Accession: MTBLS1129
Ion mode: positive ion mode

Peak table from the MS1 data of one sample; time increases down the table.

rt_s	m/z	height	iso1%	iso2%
379	602.275	6.2e3	-	-
379	991.666	6.2e3	54	-
379	763.487	6.2e3	-	-
379	618.247	6.1e3	-	-
379	374.188	6.0e3	48	-
379	524.302	6.0e3	41	-
379	297.146	4.2e3	-	-
379	595.259	4.0e3	34	-
379	327.124	3.8e3	-	-
379	570.260	3.7e3	-	-
379	304.610	3.5e3	31	-
379	482.734	3.3e3	46	-
379	291.616	3.2e3	-	-
379	351.201	3.1e3	-	-
379	319.606	3.0e3	-	-
379	336.219	3.0e3	-	-
379	326.112	3.0e3	46	-
379	557.288	2.8e3	-	-
379	311.620	2.8e3	-	-
379	140.545	2.7e3	-	-
379	682.251	2.4e3	-	-
379	159.946	2.3e3	-	-
379	508.827	2.3e3	-	-
379	805.458	2.3e3	85	-
379	648.465	8.0e3	34	-
379	641.364	7.7e3	38	16
379	321.182	5.3e3	38	-
379	475.214	4.5e3	-	-
379	297.152	4.1e3	-	-
379	240.099	3.1e3	-	-
380	281.168	4.0e3	-	-
381	280.657	1.4e4	-	-
381	604.432	1.2e4	-	-
381	402.359	9.5e3	25	-
381	299.170	7.0e3	32	-
381	544.337	6.3e3	22	-
381	435.806	3.3e3	-	-
381	606.307	3.0e3	-	-
381	365.134	1.4e4	21	-
381	553.311	1.1e4	-	-
